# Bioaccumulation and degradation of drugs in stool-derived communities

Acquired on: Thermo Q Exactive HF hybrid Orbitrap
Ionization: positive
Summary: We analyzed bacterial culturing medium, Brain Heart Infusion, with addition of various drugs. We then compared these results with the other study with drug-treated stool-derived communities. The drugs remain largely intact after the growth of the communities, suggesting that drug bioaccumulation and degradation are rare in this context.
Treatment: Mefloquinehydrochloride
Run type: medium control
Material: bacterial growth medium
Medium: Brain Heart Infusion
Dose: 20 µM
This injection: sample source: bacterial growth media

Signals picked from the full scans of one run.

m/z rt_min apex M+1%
94.065 1.60 4.0e6 7
380.150 1.60 1.3e6 19
136.090 1.60 1.2e6 -
361.173 1.60 5.5e5 -
136.055 1.60 2.0e6 -
211.108 1.60 1.8e6 -
345.214 1.60 4.1e5 -
316.150 1.60 3.8e5 -
148.097 1.61 2.9e6 -
215.996 1.61 5.0e5 -
373.245 1.61 5.0e5 -
570.314 1.62 1.1e6 40
417.096 1.62 8.7e5 -
257.128 1.62 7.6e5 -
374.174 1.62 7.4e5 -
623.340 1.62 7.1e5 35
228.134 1.62 6.2e5 -
439.255 1.62 6.1e5 -
248.113 1.62 5.9e5 -
188.165 1.62 5.0e5 -
250.129 1.62 4.1e5 -
141.102 1.62 2.6e6 9
140.082 1.62 2.1e6 7
463.241 1.62 1.9e6 21
209.129 1.62 9.8e5 -
284.161 1.62 9.2e5 -
343.059 1.62 9.2e5 -
360.213 1.62 8.2e5 -
539.180 1.62 7.2e5 -
185.092 1.62 6.5e5 -
384.085 1.62 5.7e5 -
432.108 1.62 4.0e5 -
350.169 1.62 3.8e5 -
135.617 1.62 3.6e5 -
199.144 1.62 3.2e5 -
195.149 1.63 1.4e6 -
277.013 1.63 1.1e6 -
376.187 1.63 6.9e5 -
275.160 1.63 6.3e5 -
239.175 1.63 6.0e5 -
60.783 1.63 5.8e5 -
230.140 1.63 5.6e5 -
287.070 1.63 5.5e5 -
383.167 1.63 4.2e5 -
236.165 1.63 4.2e5 -
60.784 1.63 4.2e5 -
379.107 1.63 3.2e5 -
195.113 1.64 2.1e6 13
338.080 1.64 1.5e6 -
165.102 1.64 1.4e6 -
227.150 1.64 1.2e6 -
232.145 1.64 8.9e5 21
195.169 1.64 8.1e5 -
155.118 1.64 7.8e5 -
364.223 1.64 7.6e5 -
271.166 1.64 7.3e5 -
288.192 1.64 4.7e5 -
135.618 1.64 4.5e5 -
244.131 1.64 3.7e5 -
321.148 1.64 3.2e5 -
222.113 1.65 4.3e6 13
315.145 1.65 1.3e6 -
119.035 1.65 8.7e5 -
136.507 1.65 5.4e5 -
117.066 1.65 4.7e5 -
166.073 1.65 3.7e5 -
315.170 1.65 3.5e5 -
293.147 1.65 3.3e5 -
507.243 1.65 1.2e6 34
235.987 1.65 6.9e5 -
146.097 1.65 3.2e5 -
354.134 1.66 3.2e6 14
212.128 1.66 1.1e6 -
428.214 1.66 1.1e6 -
113.108 1.66 8.4e5 -
265.117 1.66 6.1e5 -
158.093 1.66 5.9e5 -
103.055 1.66 5.0e5 -
538.324 1.66 4.5e5 -
253.155 1.66 4.3e5 -
155.082 1.67 2.5e6 11
169.061 1.67 2.2e6 10
179.118 1.67 9.2e5 -
171.113 1.67 8.9e5 -
340.169 1.67 7.9e5 -
281.033 1.67 7.2e5 -
264.138 1.67 7.1e5 -
285.144 1.67 6.6e5 -
541.123 1.67 6.6e5 -
457.266 1.67 5.5e5 -
99.056 1.67 4.8e5 -
302.171 1.67 4.7e5 -
247.075 1.67 3.5e5 -
279.159 1.67 3.5e5 -
176.107 1.67 3.5e5 -
208.069 1.67 3.4e5 -
84.081 1.67 3.3e6 -
111.056 1.67 2.9e6 -
97.076 1.67 2.8e6 -
379.173 1.67 2.5e6 18
229.118 1.67 2.1e6 -
258.135 1.67 1.4e6 -
241.062 1.67 1.1e6 -
137.107 1.67 6.5e5 -
115.087 1.67 6.3e5 -
211.090 1.67 3.5e5 -
159.028 1.68 4.6e6 -
125.071 1.68 3.8e6 -
257.150 1.68 7.0e5 -
267.170 1.68 6.7e5 -
340.023 1.68 5.8e5 -
175.119 1.68 5.5e5 -
377.101 1.68 4.6e5 -
139.050 1.68 4.1e5 -
328.916 1.68 4.0e5 -
221.128 1.68 3.8e5 -
273.084 1.69 3.7e6 11
295.066 1.69 1.3e6 -
175.002 1.69 1.2e6 -
245.077 1.69 1.0e6 -
217.118 1.69 8.9e5 -
355.118 1.69 4.0e5 -
216.102 1.69 4.0e5 -
381.049 1.69 3.9e5 -
322.126 1.69 3.6e5 -
119.016 1.69 3.6e5 -
247.129 1.69 3.3e5 -
110.020 1.69 3.7e6 -
113.035 1.69 2.0e6 -
236.971 1.69 1.3e6 -
192.160 1.69 1.2e6 -
345.002 1.69 1.1e6 -
515.163 1.69 7.6e5 -
415.198 1.69 5.0e5 -
189.114 1.69 4.7e5 -
536.308 1.69 4.2e5 -
324.228 1.69 3.3e5 -
96.045 1.69 3.3e5 -
168.066 1.69 3.3e5 -
138.043 1.70 2.9e6 6
102.103 1.70 2.3e6 -
118.123 1.70 1.7e6 -
128.082 1.70 1.1e6 -
60.081 1.70 8.8e5 -
225.160 1.70 8.6e5 -
486.177 1.70 8.3e5 -
277.997 1.70 8.1e5 -
170.092 1.70 7.1e5 -
259.079 1.70 7.1e5 -
89.507 1.70 5.0e5 -
87.092 1.70 3.6e5 -
194.081 1.70 3.5e5 -
120.056 1.70 2.7e6 -
144.081 1.70 2.0e6 -
182.104 1.70 1.4e6 -
211.144 1.70 1.0e6 -
566.093 1.70 6.7e5 -
282.155 1.70 6.5e5 -
185.129 1.70 5.8e5 -
210.135 1.70 5.1e5 -
156.138 1.70 5.0e5 -
130.159 1.70 4.5e5 -
152.071 1.70 4.5e5 -
195.099 1.70 4.3e5 -
84.081 1.71 4.6e6 -
146.071 1.71 2.9e6 -
278.114 1.71 2.6e6 -
254.123 1.71 2.4e6 11
284.139 1.71 1.6e6 -
213.123 1.71 1.5e6 -
458.062 1.71 8.9e5 -
302.114 1.71 8.3e5 -
161.107 1.71 7.1e5 -
269.338 1.71 7.0e5 -
237.097 1.71 6.8e5 -
266.879 1.71 6.6e5 -
145.061 1.71 4.7e5 -
213.135 1.71 4.6e5 -
297.146 1.71 4.4e5 -
222.085 1.71 4.4e5 -
346.187 1.71 4.4e5 -
101.034 1.71 4.2e5 -
67.026 1.72 3.7e6 -
368.029 1.72 2.7e6 15
219.086 1.72 3.6e5 -
165.079 1.72 3.5e5 -
126.075 1.72 3.4e5 -
136.076 1.72 1.1e6 -
350.156 1.72 8.1e5 -
319.162 1.72 7.0e5 -
163.087 1.72 6.1e5 -
163.060 1.72 5.8e5 -
67.276 1.72 5.6e5 -
67.277 1.72 4.7e5 -
131.061 1.72 3.2e5 -
381.163 1.73 4.2e6 -
128.107 1.73 3.1e6 -
313.162 1.73 1.1e6 -
229.097 1.73 1.1e6 -
107.071 1.73 1.0e6 -
